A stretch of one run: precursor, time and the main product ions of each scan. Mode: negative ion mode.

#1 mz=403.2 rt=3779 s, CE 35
127.0 8
193.1 7
227.2 5
233.1 6
243.3 9
275.5 23
289.4 15
303.2 7
307.4 13
310.9 21
315.2 24
331.0 5
339.4 6
343.4 24
345.2 6
356.9 50
357.7 11
359.1 5
359.9 26
365.3 33
366.3 38
367.3 55
368.0 15
369.2 8
376.5 13
385.1 100
385.9 10
395.1 9

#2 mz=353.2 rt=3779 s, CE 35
213.0 4
259.2 8
309.2 7
317.2 15
335.2 100
336.0 6
337.2 11

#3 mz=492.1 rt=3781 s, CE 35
406.8 5
445.5 20
446.2 8
454.3 50
455.3 12
456.3 100
474.1 6
483.6 7

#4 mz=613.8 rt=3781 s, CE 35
231.2 5
251.0 21
301.0 5
327.1 8
370.2 5
408.9 4
451.3 7
454.4 14
456.1 9
511.2 21
518.2 16
533.2 9
542.1 5
543.1 6
545.3 11
546.2 5
551.6 8
555.8 8
559.7 9
567.2 33
568.0 23
570.0 11
577.3 53
578.2 22
595.4 100
596.4 43
604.5 14

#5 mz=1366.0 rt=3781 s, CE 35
1057.8 31
1105.9 63
1206.1 55
1215.5 13
1236.9 100
1306.4 30
1323.1 24

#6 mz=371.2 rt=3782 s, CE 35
327.3 10
335.1 11
344.4 7
353.3 100
355.4 6

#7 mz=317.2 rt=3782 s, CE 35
281.2 15
299.3 100

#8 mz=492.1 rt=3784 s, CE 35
406.8 7
445.6 27
454.3 32
455.2 5
456.3 100
474.0 8

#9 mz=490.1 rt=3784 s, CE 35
395.3 6
454.3 100
455.2 7
472.3 5

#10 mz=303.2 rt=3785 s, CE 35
285.3 100

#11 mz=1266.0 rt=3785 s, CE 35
1006.1 15
1106.0 100
1111.7 4

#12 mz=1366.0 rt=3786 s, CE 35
1005.8 26
1106.2 28
1205.9 100
1280.1 53
1345.9 55

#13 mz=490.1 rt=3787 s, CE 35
454.2 100
472.5 5

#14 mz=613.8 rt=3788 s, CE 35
277.1 8
307.2 13
392.1 9
425.2 15
427.4 7
431.9 9
458.3 16
466.3 8
469.9 17
496.0 17
498.1 9
502.9 12
517.3 25
518.3 9
523.8 17
530.1 23
541.5 31
555.3 10
567.2 100
569.2 8
575.9 16
577.2 24
577.9 9
585.0 14
595.0 34
595.9 61
597.7 9
598.9 16

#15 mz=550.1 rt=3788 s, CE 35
201.9 19
218.9 6
220.0 80
289.4 5
340.5 7
385.4 13
403.3 10
414.5 7
421.3 7
433.0 8
435.2 9
454.3 100
460.2 6
464.1 5
472.5 8
481.3 7
486.1 17
491.8 9
495.3 5
503.9 32
505.1 7
512.0 22
514.2 64
522.1 7
528.5 8
531.8 21
532.8 7
541.2 10

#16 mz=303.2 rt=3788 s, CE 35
285.2 100
287.2 5

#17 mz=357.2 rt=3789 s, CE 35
241.2 5
297.5 5
311.2 8
313.3 8
321.1 5
323.2 7
339.2 100
340.3 6
341.2 9

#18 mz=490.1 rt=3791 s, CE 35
454.1 100
472.7 5

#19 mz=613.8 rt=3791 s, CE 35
297.2 34
300.4 42
325.4 9
349.4 10
367.2 13
389.2 23
411.3 15
456.5 15
468.3 70
481.6 13
488.8 13
517.5 12
525.3 17
540.2 34
543.0 17
544.8 16
554.2 20
567.1 75
568.0 34
569.1 23
576.2 11
578.4 23
593.9 37
595.0 53
595.8 100
596.8 25
604.6 41
605.7 51

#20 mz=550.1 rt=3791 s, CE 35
178.0 4
219.9 80
276.3 5
368.6 7
400.3 16
454.3 83
460.2 15
476.0 8
478.4 6
481.6 24
488.1 16
503.9 12
507.4 7
511.9 16
514.3 100
532.0 28
532.7 9
540.8 10
541.7 10

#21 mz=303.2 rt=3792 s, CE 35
285.2 100

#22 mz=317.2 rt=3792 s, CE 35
281.3 19
299.2 100

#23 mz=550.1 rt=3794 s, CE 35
202.0 25
219.8 55
267.0 4
279.2 6
388.6 5
404.2 17
423.5 5
454.2 100
460.4 9
462.0 8
463.1 5
478.3 10
479.2 7
492.1 12
503.9 17
506.0 7
511.8 14
514.3 40
515.3 5
517.2 6
521.0 7
532.0 29
533.2 5
541.2 18

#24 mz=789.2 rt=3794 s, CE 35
457.1 28
626.4 16
648.8 40
657.2 21
681.0 16
687.7 21
699.3 22
701.4 47
702.5 47
729.3 21
743.1 25
752.6 50
757.8 100
766.6 28

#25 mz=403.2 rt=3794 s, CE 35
137.2 15
173.9 6
205.5 14
209.2 7
233.1 6
261.1 8
267.1 6
269.1 16
273.5 26
289.4 10
303.0 10
306.7 11
307.5 16
315.9 14
323.7 5
336.1 9
339.2 5
357.1 58
359.1 21
360.9 6
365.1 30
366.0 10
367.3 46
368.8 26
369.7 12
371.2 6
375.3 9
385.1 100

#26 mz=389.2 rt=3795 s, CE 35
129.0 7
162.9 10
168.9 5
259.2 6
275.2 14
289.4 12
293.1 8
300.7 7
303.2 11
343.2 20
345.3 9
346.4 7
351.2 5
352.3 6
353.3 17
355.7 7
361.1 6
371.3 100
373.8 14
380.8 6
389.2 4

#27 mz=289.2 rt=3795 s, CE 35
245.0 4
271.3 100

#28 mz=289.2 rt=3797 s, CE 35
271.3 100

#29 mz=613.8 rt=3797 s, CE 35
177.1 11
233.9 15
293.1 13
339.4 34
395.0 19
403.2 10
419.1 22
431.1 23
454.4 10
493.3 19
512.2 22
513.2 7
517.6 22
524.2 21
525.5 74
539.8 55
541.2 18
545.9 44
567.0 59
568.4 39
569.2 100
574.1 24
576.1 31
578.5 43
585.2 11
596.2 12
596.8 38

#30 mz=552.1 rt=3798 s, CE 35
203.9 22
219.9 35
221.2 14
222.0 56
272.8 6
287.9 5
309.4 7
377.2 12
404.9 6
420.2 7
448.3 11
454.3 8
455.3 46
456.3 60
460.4 12
471.3 12
489.1 6
492.4 8
506.1 23
509.0 9
515.2 44
516.1 100
530.2 12
533.3 19
533.9 25
537.1 12
542.3 13
543.5 14

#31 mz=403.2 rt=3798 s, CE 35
160.8 8
191.5 11
214.2 9
233.2 14
246.9 14
257.2 6
261.2 12
275.2 13
287.2 11
289.2 17
299.1 6
301.2 12
307.0 8
313.2 19
323.7 7
329.3 12
335.0 19
339.2 26
340.1 18
341.1 7
357.1 80
358.5 6
359.5 16
365.1 21
366.3 26
367.4 21
374.7 7
385.2 100

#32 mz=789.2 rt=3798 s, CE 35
281.5 20
331.2 14
488.1 11
541.2 63
598.9 29
654.4 20
663.9 25
674.4 59
681.2 20
696.4 22
697.3 18
698.7 42
699.6 40
701.6 100
702.5 43
705.0 24
726.8 34
731.5 13
743.5 49
745.7 26
753.2 70
765.7 26
771.0 41
781.0 58

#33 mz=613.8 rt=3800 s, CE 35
328.2 22
331.9 10
336.3 12
396.2 10
410.8 8
453.1 30
462.3 9
464.0 8
481.5 11
482.8 17
510.9 8
517.3 39
523.2 13
529.2 8
542.2 29
557.3 13
561.1 10
568.1 100
569.0 23
577.2 8
578.3 40
582.3 13
585.1 50
588.9 32
594.6 31
595.2 52
596.2 28
599.2 16

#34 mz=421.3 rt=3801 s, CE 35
143.0 6
197.2 7
215.1 7
269.4 9
285.3 17
291.4 4
293.0 14
299.2 5
304.8 6
320.8 21
325.4 29
332.9 6
341.4 7
353.4 6
356.1 5
357.4 62
361.0 7
363.1 7
367.3 21
375.0 60
376.5 25
378.1 28
380.5 5
385.1 25
386.1 100
403.0 70
404.2 13
405.2 9

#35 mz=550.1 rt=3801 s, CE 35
169.1 4
202.8 4
203.9 15
204.6 6
219.9 12
221.0 5
221.9 51
247.4 9
316.0 4
382.2 5
408.4 5
418.3 4
454.4 8
456.3 100
460.2 9
462.2 11
479.0 8
489.0 4
492.1 7
506.0 34
513.1 5
514.2 34
516.1 41
533.8 21
534.5 6
537.0 6

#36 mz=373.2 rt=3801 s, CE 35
284.9 4
293.3 10
315.5 7
327.3 23
329.2 12
337.2 16
338.2 10
355.3 100

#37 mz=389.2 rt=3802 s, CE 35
142.8 8
215.3 4
216.9 5
219.0 5
227.3 8
233.1 16
247.3 10
253.1 8
275.3 4
293.1 10
301.3 5
331.1 5
343.1 18
345.2 4
353.3 20
369.0 6
370.5 13
371.2 100

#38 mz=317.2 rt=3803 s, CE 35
281.3 20
299.2 100

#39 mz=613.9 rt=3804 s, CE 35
226.2 15
259.0 25
264.7 11
267.8 7
284.2 21
343.1 7
368.2 12
396.8 17
483.5 14
499.8 16
501.3 13
516.1 27
522.0 11
524.3 8
525.0 25
526.0 21
539.9 7
550.2 16
553.8 9
555.1 7
567.4 70
570.2 56
573.3 33
578.2 11
588.9 12
595.0 70
595.8 100
604.0 29

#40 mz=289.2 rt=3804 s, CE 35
271.2 100

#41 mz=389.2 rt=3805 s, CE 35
159.1 5
173.0 8
205.2 4
231.3 4
261.4 7
274.9 12
281.3 6
289.4 7
293.2 17
317.2 5
329.1 4
343.2 24
345.9 4
353.3 33
360.9 5
371.3 100
372.4 8

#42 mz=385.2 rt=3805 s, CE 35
171.2 5
273.4 7
297.3 7
311.2 6
316.8 7
325.2 9
327.3 4
339.2 28
341.0 20
342.1 5
350.3 7
367.4 100
370.1 10

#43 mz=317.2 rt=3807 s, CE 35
281.4 11
299.2 100

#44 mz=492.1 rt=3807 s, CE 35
345.0 10
406.9 5
445.5 24
446.3 13
454.2 36
455.5 15
456.3 100
474.1 8

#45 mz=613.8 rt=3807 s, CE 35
238.2 16
329.0 20
388.2 12
401.1 10
426.1 9
438.0 14
442.9 29
477.0 6
478.4 6
517.2 35
517.8 9
545.3 12
546.2 8
550.6 33
558.1 6
565.4 14
567.0 24
567.9 32
569.0 34
576.1 23
578.6 9
582.2 9
584.4 5
585.9 16
591.5 23
595.9 100
596.7 17
597.5 6

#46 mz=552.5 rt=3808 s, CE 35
203.7 45
220.0 12
221.9 60
238.9 6
259.9 7
306.1 10
310.1 5
351.1 7
368.8 5
374.0 13
416.9 6
444.3 5
456.1 100
460.1 7
473.4 8
478.0 8
480.4 5
484.5 8
496.2 8
506.3 8
508.4 11
509.5 9
514.2 32
516.2 58
517.2 4
527.8 13
533.9 44
534.7 11

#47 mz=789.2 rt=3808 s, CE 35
326.1 5
359.1 5
415.2 16
421.4 21
457.2 7
458.1 13
479.4 8
606.6 15
609.5 24
631.0 11
649.3 14
661.0 19
682.6 5
683.6 7
701.0 12
701.6 36
702.7 6
704.1 5
710.4 6
721.0 14
731.4 33
742.6 100
745.4 9
752.9 24
766.4 13
770.2 12
771.8 9
781.2 14

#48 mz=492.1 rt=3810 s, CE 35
345.1 9
445.4 26
446.5 18
454.2 58
456.3 100
473.7 4
475.0 4
477.1 5

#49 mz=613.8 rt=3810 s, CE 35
283.2 25
347.2 17
409.0 37
413.8 19
433.7 35
497.4 17
509.9 38
515.3 26
517.2 31
517.9 45
525.6 37
533.3 28
539.5 44
540.3 79
541.8 23
545.2 17
546.2 17
549.7 28
567.4 20
568.3 53
569.3 44
571.3 71
577.6 100
590.4 28
594.9 18
595.5 18
596.5 16
597.7 47

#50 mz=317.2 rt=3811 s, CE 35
221.3 5
281.4 8
299.3 100
301.2 5

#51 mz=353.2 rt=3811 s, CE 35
306.9 4
317.4 9
318.2 5
335.2 100
337.4 12

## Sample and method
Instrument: LTQ-FT (Thermo Fisher Scientific)
Run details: blank or medium control
Project: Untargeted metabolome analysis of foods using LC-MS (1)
